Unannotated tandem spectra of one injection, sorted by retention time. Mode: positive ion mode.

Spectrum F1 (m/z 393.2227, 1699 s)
1. [308.2049, 175]
2. [183.9699, 420]
3. [151.0308, 531]
4. [150.0291, 999]
5. [149.0265, 807]
6. [104.0048, 153]
7. [71.0843, 126]

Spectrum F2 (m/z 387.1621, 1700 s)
1. [323.1200, 60]
2. [305.1129, 906]
3. [223.1316, 39]
4. [136.9228, 999]
5. [98.9842, 67]
6. [56.9664, 180]

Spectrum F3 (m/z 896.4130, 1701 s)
1. [896.4151, 999]
2. [879.4034, 94]
3. [775.3751, 88]
4. [707.2506, 85]
5. [689.3168, 167]
6. [603.2722, 195]
7. [431.1968, 412]
8. [345.1599, 89]
9. [345.1477, 148]
10. [327.1205, 57]
11. [259.1244, 77]
12. [241.1116, 49]
13. [241.1006, 25]
14. [155.0722, 89]
15. [155.0624, 99]
16. [69.0355, 79]

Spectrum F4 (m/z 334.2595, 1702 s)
1. [210.8410, 99]
2. [199.1332, 999]
3. [127.0112, 77]
4. [109.1005, 192]
5. [67.0594, 112]

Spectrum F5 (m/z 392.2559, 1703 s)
1. [392.2510, 149]
2. [374.2526, 71]
3. [374.2376, 106]
4. [359.0821, 35]
5. [308.2005, 272]
6. [252.9712, 29]
7. [224.1393, 51]
8. [207.1122, 46]
9. [167.0372, 88]
10. [167.0263, 35]
11. [150.0262, 465]
12. [149.0229, 999]
13. [121.0276, 20]
14. [71.0870, 42]
15. [58.0795, 21]
16. [57.0738, 88]

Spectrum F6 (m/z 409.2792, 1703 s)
1. [392.2513, 999]
2. [374.2382, 547]
3. [308.1974, 680]
4. [291.1670, 63]
5. [261.0371, 60]
6. [224.1409, 221]
7. [207.1122, 195]
8. [124.0403, 41]
9. [57.0732, 88]

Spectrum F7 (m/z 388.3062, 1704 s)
1. [388.3114, 36]
2. [371.1099, 113]
3. [371.0847, 42]
4. [370.3027, 42]
5. [355.0698, 915]
6. [285.0263, 25]
7. [281.0515, 213]
8. [268.9993, 24]
9. [268.9785, 60]
10. [266.9995, 999]
11. [265.0179, 156]
12. [250.9671, 434]
13. [248.9961, 46]
14. [248.9814, 133]
15. [241.1662, 23]
16. [222.9409, 85]
17. [207.0009, 37]
18. [205.0188, 29]
19. [178.9588, 49]
20. [149.0460, 27]
21. [149.0411, 20]
22. [147.0665, 76]
23. [136.9237, 26]
24. [133.0124, 25]
25. [129.0546, 111]
26. [111.0446, 60]
27. [101.0600, 44]
28. [83.0506, 34]
29. [73.0478, 266]
30. [71.0882, 34]
31. [55.0591, 29]

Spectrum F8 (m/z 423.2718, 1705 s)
1. [355.1841, 781]
2. [261.0490, 670]
3. [145.0181, 999]

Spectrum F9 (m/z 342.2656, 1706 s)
1. [301.1428, 146]
2. [255.1299, 693]
3. [229.0950, 82]
4. [166.0718, 70]
5. [165.0721, 139]
6. [152.0575, 267]
7. [137.1003, 98]
8. [131.0896, 62]
9. [127.0109, 999]
10. [92.0571, 364]

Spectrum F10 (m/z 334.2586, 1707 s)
1. [199.1331, 999]
2. [171.9796, 79]
3. [109.1006, 167]
4. [67.0566, 98]
5. [57.0754, 45]

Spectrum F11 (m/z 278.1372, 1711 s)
1. [278.1336, 719]
2. [236.0883, 604]
3. [235.0802, 920]
4. [234.0743, 177]
5. [219.1696, 34]
6. [207.0820, 999]
7. [206.0767, 913]
8. [205.0700, 169]
9. [201.0083, 66]
10. [179.0661, 93]
11. [178.0566, 31]
12. [177.0515, 123]
13. [160.0691, 29]
14. [149.0231, 85]
15. [143.8572, 28]
16. [56.9455, 52]
17. [55.9366, 35]

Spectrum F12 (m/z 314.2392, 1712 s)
1. [281.0564, 999]
2. [281.0367, 186]
3. [265.0214, 541]
4. [200.8654, 236]
5. [183.9691, 226]
6. [156.8960, 208]
7. [91.0547, 135]
8. [84.9632, 204]
9. [57.0722, 42]

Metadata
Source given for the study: vinegar
Acquired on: Agilent 5977B,  TripleTOF5600
This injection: material: commercial vinegar
Dataset: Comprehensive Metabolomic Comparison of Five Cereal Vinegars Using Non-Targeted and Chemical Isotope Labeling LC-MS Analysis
